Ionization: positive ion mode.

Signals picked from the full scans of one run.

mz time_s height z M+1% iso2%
517.158 298 1.8e1 - - -
712.212 298 1.1e1 - - -
514.147 299 1.0e1 - - -
595.157 299 4.2e1 1 39 -
355.114 299 2.4e1 - - -
356.130 299 1.5e1 - - -
182.191 300 4.8e1 - - -
131.972 300 8.1e0 - - -
671.181 301 5.0e1 - - -
111.987 301 2.1e1 - - -
171.996 301 1.2e1 - - -
143.039 302 1.0e1 - - -
209.154 302 1.6e1 - - -
117.936 302 7.1e0 - - -
738.136 303 1.2e1 - - -
656.164 304 1.7e1 - - -
102.015 305 1.6e1 - - -
128.952 305 4.6e1 - - -
509.122 306 4.1e1 - - -
102.089 306 1.1e1 - - -
127.039 307 1.0e1 - - -
115.965 307 1.7e1 - - -
169.976 307 1.4e1 - - -
159.962 308 7.1e0 - - -
552.251 309 1.6e1 - - -
241.879 309 8.1e0 - - -
139.991 310 1.1e1 - - -
186.957 310 4.1e1 - - -
145.927 310 9.8e0 - - -
130.966 311 5.5e1 - - -
588.311 311 1.9e1 - - -
102.013 313 1.4e1 - - -
115.968 313 1.3e1 - - -
171.997 313 1.4e1 - - -
102.095 313 1.2e1 - - -
100.510 313 9.9e0 - - -
112.959 314 1.4e1 - - -
182.983 314 1.2e1 - - -
235.021 314 6.1e0 - - -
184.968 314 6.1e0 - - -
105.038 315 1.6e1 - - -
156.961 315 7.9e0 - - -
143.957 315 1.1e1 - - -
354.090 316 5.5e1 - - -
128.954 316 4.4e1 - - -
145.931 316 1.0e1 - - -
177.055 316 6.1e0 - - -
858.165 316 2.2e1 - - -
139.990 316 1.0e1 - - -
891.171 317 4.6e1 - - -
875.166 317 1.8e1 - - -
116.976 317 8.1e0 - - -
141.962 317 4.3e1 - - -
592.044 318 5.3e1 - - -
593.056 318 2.2e1 - - -
1530.281 319 2.6e1 - - -
758.188 319 1.7e1 - - -
126.959 319 6.1e0 - - -
102.010 319 1.2e1 - - -
741.191 319 1.1e1 - - -
214.181 320 5.7e1 - - -
522.244 320 2.7e1 - - -
636.018 320 1.3e1 - - -
128.952 320 4.3e1 - - -
830.182 320 2.0e1 - - -
102.091 320 1.4e1 - - -
527.139 320 1.0e1 - - -
111.983 321 2.1e1 - - -
186.959 321 3.4e1 - - -
845.199 321 2.7e1 - - -
171.988 321 1.1e1 - - -
508.105 322 1.2e1 - - -
176.969 322 6.1e0 - - -
771.194 324 1.0e1 - - -
236.164 324 6.1e0 - - -
130.966 324 5.5e1 - - -
130.004 324 1.5e1 - - -
128.954 325 4.6e1 - - -
835.246 325 3.1e1 - - -
145.927 325 1.2e1 - - -
114.970 325 1.0e1 - - -
867.253 325 7.1e0 - - -
143.042 325 1.1e1 - - -
115.966 326 1.7e1 - - -
241.893 327 8.1e0 - - -
158.005 328 3.8e1 - - -
111.985 328 1.9e1 - - -
102.013 329 1.5e1 - - -
143.961 329 1.5e1 - - -
102.092 329 1.3e1 - - -
128.953 330 5.2e1 - - -
110.521 330 7.1e0 - - -
175.149 330 2.8e1 - - -
145.940 331 1.7e1 - - -
746.192 332 2.8e1 - - -
671.183 333 2.7e1 - - -
782.281 333 1.4e1 - - -
112.960 333 1.3e1 - - -
126.961 333 8.3e0 - - -
801.209 334 4.8e1 - - -
158.001 335 2.8e1 - - -
715.163 335 1.8e1 - - -
140.994 335 6.1e0 - - -
141.960 335 5.5e1 - - -
154.989 336 1.4e1 - - -
110.019 337 1.8e1 - - -
130.011 337 1.6e1 - - -
660.182 338 2.1e1 - - -
184.981 338 1.0e1 - - -
128.950 339 4.4e1 - - -
169.974 339 1.5e1 - - -
102.089 339 1.2e1 - - -
111.984 340 2.0e1 - - -
159.965 341 1.4e1 - - -
171.982 341 8.1e0 - - -
186.956 342 3.9e1 - - -
115.967 342 2.0e1 - - -
567.156 343 5.5e1 - - -
515.242 343 1.5e1 - - -
493.130 344 2.4e1 - - -
111.521 344 7.8e0 - - -
102.016 345 1.8e1 - - -
159.961 345 1.3e1 - - -
129.951 345 6.1e0 - - -
771.208 345 5.5e1 1 54 -
143.959 345 9.8e0 - - -
158.003 347 3.7e1 - - -
145.925 347 9.8e0 - - -
154.992 348 1.8e1 - - -
331.213 349 7.7e0 - - -
659.155 349 1.6e1 - - -
117.961 350 8.0e0 - - -
114.965 351 1.0e1 - - -
128.950 351 5.3e1 - - -
719.203 351 2.3e1 - - -
102.014 351 8.1e0 - - -
156.958 351 7.4e0 - - -
100.507 352 1.1e1 - - -
145.956 352 6.1e0 - - -
139.989 352 1.2e1 - - -
156.981 353 1.1e1 - - -
1213.312 353 7.1e0 - - -
110.017 354 1.7e1 - - -
126.962 354 6.1e0 - - -
143.955 354 6.1e0 - - -
1303.278 354 6.1e0 - - -
111.018 355 5.7e1 - - -
186.960 355 3.7e1 - - -
111.981 355 2.0e1 - - -
115.964 355 1.4e1 - - -
171.997 355 1.1e1 - - -
832.221 355 1.0e1 - - -
237.960 356 3.8e1 - - -
139.036 356 2.6e1 - - -
130.010 356 1.3e1 - - -
121.030 356 1.2e1 - - -
114.971 356 1.2e1 - - -
358.138 357 3.2e1 - - -
341.128 357 2.2e1 - - -
1209.210 357 8.7e0 - - -
1137.170 358 2.2e1 - - -
717.207 358 1.3e1 - - -
159.960 358 9.2e0 - - -
211.132 360 1.5e1 - - -
100.511 360 1.1e1 - - -
102.091 361 1.6e1 - - -
102.012 361 1.2e1 - - -
186.956 362 3.9e1 - - -
143.038 362 1.2e1 - - -
158.001 363 2.7e1 - - -
112.016 363 3.0e1 - - -
313.083 363 7.1e0 - - -
130.010 364 1.5e1 - - -
236.933 364 6.1e0 - - -
171.994 364 1.4e1 - - -
137.986 364 7.1e0 - - -
100.011 364 6.1e0 - - -
776.199 365 1.6e1 - - -
110.020 366 1.8e1 - - -
143.959 366 1.2e1 - - -
761.187 366 1.1e1 - - -
145.930 366 1.9e1 - - -
1209.540 366 7.1e0 - - -
129.959 366 6.1e0 - - -
142.963 366 6.1e0 - - -
113.015 367 6.1e0 - - -
671.188 367 2.7e1 - - -
169.977 367 2.0e1 - - -
111.978 367 1.6e1 - - -
353.091 367 9.7e0 - - -
112.012 368 2.2e1 - - -
100.505 368 1.3e1 - - -
111.518 369 1.2e1 - - -
114.969 369 1.3e1 - - -
171.989 369 1.2e1 - - -
115.966 370 1.9e1 - - -
102.008 370 1.1e1 - - -
139.987 370 1.8e1 - - -
102.013 370 1.5e1 - - -
236.938 370 7.2e0 - - -
